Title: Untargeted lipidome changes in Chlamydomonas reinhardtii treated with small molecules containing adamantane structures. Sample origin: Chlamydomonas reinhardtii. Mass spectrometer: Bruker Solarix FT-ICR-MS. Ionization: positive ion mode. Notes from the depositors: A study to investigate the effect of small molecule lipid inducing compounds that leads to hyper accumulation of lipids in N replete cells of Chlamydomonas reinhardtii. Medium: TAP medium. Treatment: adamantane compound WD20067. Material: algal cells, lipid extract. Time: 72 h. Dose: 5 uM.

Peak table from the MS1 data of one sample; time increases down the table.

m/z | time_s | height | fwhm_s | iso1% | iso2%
871.705 | 1509 | 2.1e6 | 8 | - | -
1932.264 | 1510 | 5.3e6 | 8 | - | -
1923.970 | 1510 | 2.9e6 | 8 | - | -
764.575 | 1510 | 2.5e6 | 8 | 73 | -
858.638 | 1510 | 2.2e6 | 8 | - | -
952.593 | 1510 | 4.4e6 | 7 | 56 | 21
798.553 | 1510 | 3.8e6 | 11 | 59 | 28
379.812 | 1510 | 3.1e6 | 6 | - | -
647.402 | 1510 | 2.4e6 | 10 | 53 | -
780.535 | 1510 | 2.1e6 | 13 | - | -
926.549 | 1510 | 2.0e6 | 11 | - | -
764.534 | 1510 | 2.0e6 | 16 | 49 | -
1940.635 | 1511 | 4.6e6 | 8 | - | -
1160.044 | 1511 | 2.7e6 | 13 | 86 | 35
732.672 | 1511 | 2.2e6 | 7 | - | -
758.334 | 1512 | 5.5e6 | 6 | - | -
1336.658 | 1512 | 4.8e6 | 11 | 88 | 40
758.290 | 1512 | 2.7e6 | 5 | - | -
874.538 | 1512 | 2.6e6 | 7 | - | -
758.658 | 1512 | 6.2e6 | 3 | - | -
1936.439 | 1512 | 5.7e6 | 8 | - | -
858.616 | 1512 | 2.8e6 | 7 | - | -
854.643 | 1512 | 2.1e6 | 8 | 69 | -
613.531 | 1512 | 2.0e6 | 4 | - | -
565.557 | 1513 | 2.0e6 | 19 | - | -
247.501 | 1514 | 2.5e6 | 15 | 42 | -
858.560 | 1514 | 2.4e6 | 13 | - | -
706.405 | 1514 | 5.8e6 | 16 | 47 | -
353.266 | 1514 | 3.7e6 | 17 | 49 | -
732.629 | 1514 | 3.5e6 | 5 | 56 | -
742.639 | 1514 | 3.3e6 | 7 | - | -
185.628 | 1514 | 2.1e6 | 19 | - | -
408.315 | 1515 | 1.9e6 | 27 | - | -
601.506 | 1516 | 8.1e6 | 13 | 43 | -
758.254 | 1516 | 5.2e6 | 3 | - | -
408.288 | 1516 | 3.7e6 | 21 | 52 | -
758.172 | 1516 | 2.5e6 | 5 | 61 | -
743.596 | 1516 | 2.4e6 | 5 | - | -
253.186 | 1516 | 5.4e6 | 23 | - | -
247.512 | 1516 | 2.9e6 | 14 | - | -
1944.853 | 1516 | 2.8e6 | 5 | - | -
780.496 | 1516 | 2.6e6 | 39 | - | -
189.900 | 1516 | 2.4e6 | 15 | - | -
1323.088 | 1516 | 2.2e6 | 11 | 96 | -
742.094 | 1516 | 1.9e6 | 9 | 61 | -
741.918 | 1517 | 3.8e6 | 13 | - | -
601.472 | 1517 | 3.5e6 | 10 | 46 | -
379.346 | 1517 | 2.5e6 | 5 | - | -
1510.020 | 1517 | 2.3e6 | 12 | - | -
953.505 | 1517 | 1.8e6 | 40 | - | -
379.232 | 1518 | 9.0e6 | 12 | - | -
151.721 | 1518 | 7.7e6 | 7 | - | -
1940.642 | 1518 | 4.6e6 | 5 | - | -
1485.283 | 1518 | 3.4e6 | 9 | 192 | -
1855.224 | 1518 | 3.3e6 | 10 | 127 | -
189.633 | 1518 | 2.3e6 | 11 | - | -
764.483 | 1518 | 1.9e6 | 27 | - | -
2227.366 | 1518 | 6.5e6 | 12 | 46 | -
2225.385 | 1518 | 6.4e6 | 13 | - | -
742.017 | 1518 | 6.1e6 | 14 | 40 | -
816.497 | 1518 | 5.7e6 | 39 | 53 | 19
189.896 | 1518 | 5.2e6 | 15 | - | -
247.519 | 1518 | 2.8e6 | 14 | - | -
1629.063 | 1518 | 1.9e6 | 9 | - | -
189.662 | 1519 | 8.5e6 | 3 | - | -
758.237 | 1519 | 6.0e6 | 9 | - | -
758.792 | 1519 | 5.8e6 | 7 | - | -
247.506 | 1519 | 5.1e6 | 16 | 40 | -
1483.369 | 1519 | 4.4e6 | 9 | - | -
758.820 | 1519 | 4.2e6 | 11 | - | -
371.226 | 1519 | 3.6e6 | 19 | 46 | -
1923.971 | 1519 | 3.1e6 | 25 | - | -
1486.782 | 1519 | 2.7e6 | 14 | - | -
758.887 | 1519 | 2.7e6 | 11 | - | -
742.128 | 1519 | 2.5e6 | 12 | - | -
371.283 | 1519 | 2.3e6 | 20 | 55 | -
758.980 | 1519 | 2.2e6 | 11 | - | -
768.478 | 1519 | 2.0e6 | 17 | - | -
1652.046 | 1519 | 1.9e6 | 17 | - | -
247.495 | 1519 | 1.9e6 | 18 | 44 | -
1511.023 | 1519 | 1.8e6 | 13 | - | -
189.660 | 1520 | 7.4e6 | 15 | - | -
379.818 | 1520 | 6.3e6 | 9 | - | -
1516.878 | 1520 | 3.9e6 | 10 | 49 | -
1420.974 | 1520 | 2.9e6 | 19 | 91 | -
408.304 | 1520 | 2.6e6 | 23 | 50 | -
758.850 | 1520 | 2.4e6 | 10 | - | -
743.283 | 1520 | 2.0e6 | 16 | - | -
151.719 | 1520 | 7.3e6 | 10 | - | -
253.208 | 1520 | 5.1e6 | 17 | - | -
1484.331 | 1520 | 4.2e6 | 9 | - | -
151.713 | 1520 | 2.7e6 | 12 | - | -
742.714 | 1520 | 2.4e6 | 10 | 52 | -
766.486 | 1520 | 2.3e6 | 9 | - | -
1500.060 | 1521 | 8.9e6 | 15 | 87 | 47
253.199 | 1521 | 8.4e6 | 18 | - | -
189.636 | 1521 | 4.6e6 | 13 | - | -
1928.105 | 1521 | 4.3e6 | 22 | - | -
843.630 | 1521 | 3.4e6 | 5 | - | -
151.715 | 1521 | 3.4e6 | 7 | - | -
